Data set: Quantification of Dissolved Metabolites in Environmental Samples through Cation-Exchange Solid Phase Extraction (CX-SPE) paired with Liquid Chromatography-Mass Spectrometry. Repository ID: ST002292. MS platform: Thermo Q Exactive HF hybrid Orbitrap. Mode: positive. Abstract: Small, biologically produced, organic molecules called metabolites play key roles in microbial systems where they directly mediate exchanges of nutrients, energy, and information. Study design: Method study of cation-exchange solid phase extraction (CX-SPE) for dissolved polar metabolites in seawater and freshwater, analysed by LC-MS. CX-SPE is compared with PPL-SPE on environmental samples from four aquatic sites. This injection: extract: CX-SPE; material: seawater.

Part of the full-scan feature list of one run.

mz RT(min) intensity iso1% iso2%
121.076 10.62 1.8e4 - -
361.603 10.62 1.7e4 - -
166.086 10.62 1.6e4 - -
406.203 10.63 3.7e4 - -
173.129 10.63 3.1e4 - -
77.039 10.63 2.1e4 - -
470.207 10.63 1.7e4 - -
212.901 10.63 1.6e4 - -
91.042 10.65 1.9e4 - -
84.058 10.65 1.9e4 - -
202.180 10.65 1.8e4 - -
176.128 10.66 1.8e4 - -
98.985 10.68 1.7e4 - -
109.102 10.71 1.7e4 - -
128.071 10.71 1.6e4 - -
160.108 10.71 1.4e4 - -
126.078 10.73 2.8e4 - -
214.127 10.74 2.0e4 - -
416.374 10.74 1.7e4 - -
233.112 10.74 1.6e4 - -
68.050 10.74 1.5e4 - -
178.108 10.76 3.5e4 - -
167.154 10.76 1.8e4 - -
249.124 10.76 1.8e4 - -
448.692 10.76 1.7e4 - -
106.053 10.78 4.7e4 - -
407.050 10.78 1.6e4 - -
162.076 10.78 1.5e4 - -
113.108 10.83 1.1e5 - -
226.122 10.83 7.3e4 - -
150.103 10.83 4.4e4 - -
139.098 10.83 3.2e4 - -
100.051 10.83 3.1e4 - -
142.080 10.83 2.5e4 - -
141.077 10.83 2.3e4 - -
102.075 10.83 2.0e4 - -
164.093 10.83 2.0e4 - -
135.048 10.83 2.0e4 - -
381.110 10.83 1.9e4 - -
179.093 10.83 1.8e4 - -
135.055 10.83 1.7e4 - -
141.074 10.84 9.2e4 - -
103.087 10.84 8.0e4 - -
102.067 10.84 7.1e4 - -
154.098 10.84 5.4e4 - -
151.098 10.84 4.8e4 - -
137.082 10.84 3.7e4 - -
99.067 10.84 3.3e4 - -
155.093 10.84 3.0e4 - -
233.124 10.84 2.9e4 - -
89.035 10.84 1.8e4 - -
115.051 10.84 1.8e4 - -
130.050 10.84 1.7e4 - -
100.040 10.84 1.6e4 - -
202.108 10.84 1.4e4 - -
114.055 10.84 1.4e4 - -
114.103 10.86 7.6e4 - -
130.098 10.86 7.3e4 - -
99.092 10.86 6.4e4 - -
116.082 10.86 3.8e4 - -
169.109 10.86 3.4e4 - -
128.118 10.86 3.2e4 - -
348.126 10.86 3.2e4 - -
170.093 10.86 2.5e4 - -
152.118 10.86 2.4e4 - -
123.067 10.86 2.3e4 - -
175.071 10.86 2.2e4 - -
183.124 10.86 2.0e4 - -
86.072 10.86 1.9e4 - -
141.102 10.86 1.8e4 - -
175.098 10.86 1.6e4 - -
137.038 10.87 5.6e4 - -
207.124 10.87 2.0e4 - -
186.222 10.87 1.5e4 - -
401.248 10.87 1.4e4 - -
147.077 10.89 5.0e4 - -
130.050 10.89 3.3e4 - -
371.092 10.89 1.8e4 - -
578.274 10.89 1.7e4 - -
298.176 10.89 1.6e4 - -
132.066 10.89 1.5e4 - -
188.128 10.91 1.4e4 - -
413.266 10.92 1.6e4 - -
169.097 10.92 1.5e4 - -
343.054 10.94 1.8e4 - -
206.103 10.96 3.3e4 - -
127.050 10.96 2.3e4 - -
112.040 10.96 2.0e4 - -
137.107 10.96 1.6e4 - -
120.056 10.96 1.6e4 - -
217.107 10.96 1.4e4 - -
227.218 10.97 1.5e4 - -
136.076 10.99 1.5e4 - -
229.199 10.99 1.5e4 - -
179.074 11.09 9.4e4 - -
316.188 11.09 2.3e4 - -
291.069 11.09 2.1e4 - -
225.087 11.09 1.8e4 - -
213.094 11.10 5.0e4 - -
134.081 11.10 1.5e4 - -
